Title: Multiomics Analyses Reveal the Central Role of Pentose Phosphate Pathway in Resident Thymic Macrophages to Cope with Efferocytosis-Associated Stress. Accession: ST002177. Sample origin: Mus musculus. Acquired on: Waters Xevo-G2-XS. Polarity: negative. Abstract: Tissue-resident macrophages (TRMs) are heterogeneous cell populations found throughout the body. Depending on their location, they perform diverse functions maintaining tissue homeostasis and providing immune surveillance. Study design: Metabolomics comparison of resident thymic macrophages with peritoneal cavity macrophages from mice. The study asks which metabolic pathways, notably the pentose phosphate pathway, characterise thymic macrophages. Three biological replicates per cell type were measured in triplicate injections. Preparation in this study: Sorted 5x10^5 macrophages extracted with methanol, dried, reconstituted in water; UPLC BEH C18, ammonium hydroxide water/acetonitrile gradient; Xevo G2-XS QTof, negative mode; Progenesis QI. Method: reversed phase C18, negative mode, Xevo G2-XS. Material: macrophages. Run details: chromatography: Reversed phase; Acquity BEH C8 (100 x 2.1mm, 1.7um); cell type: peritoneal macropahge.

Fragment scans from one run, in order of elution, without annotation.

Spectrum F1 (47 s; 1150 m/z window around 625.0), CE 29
mz,intensity
79.0,40
87.0,18
88.0,11
92.9,100
94.9,63
96.9,11
97.0,15
114.1,9
116.0,19
128.0,7
150.9,19
152.9,16
208.8,11
210.8,16
266.8,19
268.8,30
270.8,20
625.2,25

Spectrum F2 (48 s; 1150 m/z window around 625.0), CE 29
mz,intensity
92.9,100
94.9,63
96.9,8
150.9,30
152.9,29
154.9,8
208.8,18
210.8,25
212.8,10
266.8,39
268.8,71
270.8,44
272.8,10
326.8,10
328.8,8
558.6,8
560.6,12
562.6,10

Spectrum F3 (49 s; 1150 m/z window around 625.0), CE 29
mz,intensity
92.9,100
94.9,61
96.9,8
150.9,9
152.9,8
188.9,8
198.9,9
200.9,5
246.9,5
256.9,13
258.8,13
268.8,4
304.9,6
314.8,7
316.8,9
362.8,4
364.8,4
480.7,4

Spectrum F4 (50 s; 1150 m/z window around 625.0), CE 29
mz,intensity
92.9,41
94.9,26
96.9,3
103.0,8
163.0,10
188.9,100
246.9,3
294.9,63
352.9,3
400.9,81
506.8,33
546.8,3
612.8,27
652.8,3
718.8,7
758.8,3
824.7,9
930.7,7

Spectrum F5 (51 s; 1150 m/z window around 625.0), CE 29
mz,intensity
103.0,3
113.0,3
163.0,10
188.9,100
294.9,66
400.9,89
506.8,41
612.8,34
652.8,3
665.8,4
718.8,12
758.8,3
771.7,2
824.7,22
864.7,3
930.7,20
1036.7,3
1116.6,2

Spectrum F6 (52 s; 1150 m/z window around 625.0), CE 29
mz,intensity
163.0,10
188.9,100
206.9,2
294.9,65
400.9,71
506.8,28
612.8,22
665.8,4
718.8,9
771.7,2
824.7,16
930.7,14
1036.7,2

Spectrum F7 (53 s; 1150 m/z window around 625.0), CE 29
mz,intensity
163.0,10
188.9,100
206.9,2
294.9,60
400.9,65
506.8,26
612.8,19
665.8,3
718.8,7
824.7,13
930.7,11

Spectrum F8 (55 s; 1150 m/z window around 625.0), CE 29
mz,intensity
163.0,9
188.9,100
206.9,3
294.9,57
400.9,60
506.8,21
612.8,13
718.8,4
824.7,8
930.7,6

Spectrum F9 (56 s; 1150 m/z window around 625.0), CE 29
mz,intensity
163.0,10
188.9,100
206.9,3
294.9,48
400.9,45
506.8,13
612.8,7
824.7,3
824.7,3
930.7,2
930.7,2

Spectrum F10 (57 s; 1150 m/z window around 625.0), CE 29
mz,intensity
71.0,3
101.0,7
113.0,6
134.0,5
135.0,2
157.0,14
161.0,2
163.0,10
179.1,4
188.9,100
206.9,3
221.1,2
243.0,4
263.0,4
294.9,35
400.9,24
506.8,6
612.8,3

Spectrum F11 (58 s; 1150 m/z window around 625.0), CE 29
mz,intensity
71.0,11
101.0,21
113.0,17
134.0,20
135.0,11
153.0,7
157.0,40
161.0,12
163.0,14
179.1,22
188.9,100
221.1,9
243.0,21
243.1,16
263.0,10
294.9,29
341.1,6
400.9,15

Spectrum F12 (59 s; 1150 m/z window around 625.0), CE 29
mz,intensity
71.0,13
101.0,31
113.0,23
153.0,11
155.0,13
161.0,27
163.0,14
179.1,54
188.9,100
196.9,13
214.9,12
218.9,11
221.1,20
243.0,38
294.9,26
341.1,14
400.9,14
545.2,14

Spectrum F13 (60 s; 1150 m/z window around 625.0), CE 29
mz,intensity
101.0,30
113.0,20
116.9,19
136.9,18
155.0,22
159.9,19
161.0,27
163.0,16
179.1,51
188.9,100
196.9,22
214.9,20
218.9,17
221.1,22
243.0,42
294.9,28
294.9,20
341.1,17

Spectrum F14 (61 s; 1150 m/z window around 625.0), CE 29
mz,intensity
101.0,24
113.0,18
116.9,29
136.9,24
155.0,34
159.9,38
161.0,22
177.9,19
179.0,29
188.9,100
196.9,37
214.9,25
214.9,32
218.9,28
243.0,30
274.9,24
294.9,26
294.9,20

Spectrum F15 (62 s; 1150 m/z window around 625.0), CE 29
mz,intensity
116.9,44
136.9,43
151.0,63
155.0,46
155.0,53
159.9,51
161.0,74
179.0,48
188.9,100
196.9,65
214.9,48
214.9,52
218.9,45
221.1,37
243.0,37
274.9,42
341.1,42
383.1,50

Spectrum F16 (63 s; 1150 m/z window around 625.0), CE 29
mz,intensity
101.0,42
116.9,40
137.0,43
151.0,66
155.0,44
159.9,46
161.0,96
161.0,100
179.0,71
188.9,78
196.9,63
214.9,51
218.9,38
341.1,72
383.1,62
405.1,50
707.2,46
707.2,40

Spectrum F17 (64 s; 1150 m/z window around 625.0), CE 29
mz,intensity
116.9,50
136.9,40
155.0,42
159.9,41
159.9,38
161.0,100
179.0,60
188.9,65
196.9,65
214.9,65
218.9,41
274.9,41
274.9,45
341.1,58
383.1,53
405.1,41
405.1,49
707.2,43

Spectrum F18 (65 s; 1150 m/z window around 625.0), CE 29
mz,intensity
79.0,63
111.0,54
116.9,46
137.0,61
149.0,100
155.0,61
159.9,60
161.0,98
179.0,54
188.9,71
196.9,84
196.9,80
214.9,86
218.9,48
274.9,57
341.1,45
383.1,60
405.1,44

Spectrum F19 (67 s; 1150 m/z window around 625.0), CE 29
mz,intensity
116.9,73
136.9,60
149.0,83
154.9,59
155.0,59
159.9,68
161.0,78
178.9,56
179.0,57
188.9,76
196.9,67
196.9,100
214.9,85
218.9,66
274.9,66
383.1,79
485.1,56
869.3,60

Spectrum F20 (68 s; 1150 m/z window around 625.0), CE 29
mz,intensity
116.9,67
136.9,52
155.0,63
159.9,74
161.0,64
178.9,52
188.9,57
196.9,74
196.9,92
214.9,85
218.9,52
274.9,66
383.1,100
485.1,83
707.2,52
869.3,66
869.3,70
891.3,50

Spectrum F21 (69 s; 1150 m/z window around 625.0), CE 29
mz,intensity
101.0,57
115.9,54
116.9,62
137.0,68
155.0,59
155.0,64
159.9,64
161.0,60
178.9,54
179.1,63
188.9,69
196.9,90
196.9,100
214.9,91
218.9,63
274.9,69
383.1,76
869.3,70

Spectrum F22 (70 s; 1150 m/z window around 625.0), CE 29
mz,intensity
116.9,53
136.9,62
155.0,55
159.9,51
161.0,57
178.9,59
179.1,82
196.9,100
214.9,76
218.9,57
221.1,54
221.1,57
274.9,74
383.1,67
869.3,64
869.3,93
869.3,58
1031.3,55

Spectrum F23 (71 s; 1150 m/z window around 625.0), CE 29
mz,intensity
99.9,32
116.9,74
136.9,58
154.9,37
154.9,50
155.0,58
159.9,88
177.9,54
178.9,43
178.9,41
179.1,34
188.9,44
196.9,100
196.9,77
214.9,78
218.9,52
236.9,31
274.9,63

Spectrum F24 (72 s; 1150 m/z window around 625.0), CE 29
mz,intensity
77.0,20
99.9,25
115.9,28
116.9,64
136.9,48
154.9,45
155.0,60
159.9,87
177.9,45
178.9,50
188.9,39
196.9,33
196.9,100
214.9,78
218.9,40
236.9,22
274.9,60
798.3,26

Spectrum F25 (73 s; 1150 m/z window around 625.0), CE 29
mz,intensity
77.0,23
77.0,22
99.9,29
115.9,34
116.9,79
136.9,50
154.9,43
155.0,59
159.9,100
177.9,54
178.9,59
188.9,36
196.9,95
214.9,85
218.9,53
236.9,22
236.9,28
274.9,86

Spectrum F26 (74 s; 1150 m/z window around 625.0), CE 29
mz,intensity
77.0,18
99.9,31
115.9,28
116.9,71
136.9,41
154.9,52
155.0,57
159.9,100
177.9,59
178.9,62
188.9,37
196.9,91
196.9,88
214.9,86
218.9,48
236.9,23
274.9,77
296.9,21

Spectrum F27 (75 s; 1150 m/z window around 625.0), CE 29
mz,intensity
99.9,31
115.9,22
116.9,73
136.9,39
154.9,45
155.0,48
159.9,100
176.9,17
177.9,45
178.9,39
188.9,28
196.9,95
214.9,70
214.9,68
218.9,40
236.9,22
274.9,71
862.9,21

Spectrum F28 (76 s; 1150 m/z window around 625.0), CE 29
mz,intensity
99.9,40
115.9,31
116.9,76
136.9,43
154.9,54
155.0,45
155.0,46
159.9,100
177.9,43
177.9,45
178.9,44
188.9,31
196.9,88
196.9,83
214.9,75
214.9,73
218.9,41
274.9,71

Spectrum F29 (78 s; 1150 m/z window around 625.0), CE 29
mz,intensity
99.9,31
99.9,37
115.9,23
116.9,77
136.9,38
154.9,39
155.0,52
159.9,100
177.9,48
178.9,38
188.9,23
196.9,72
196.9,71
214.9,69
218.9,39
236.9,26
274.9,65
274.9,62

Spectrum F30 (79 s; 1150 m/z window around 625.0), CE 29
mz,intensity
77.0,25
99.9,31
115.9,26
116.9,72
136.9,39
154.9,34
155.0,50
155.0,51
159.9,94
160.9,23
176.9,23
177.9,53
178.9,47
196.9,42
196.9,100
214.9,85
218.9,45
274.9,69
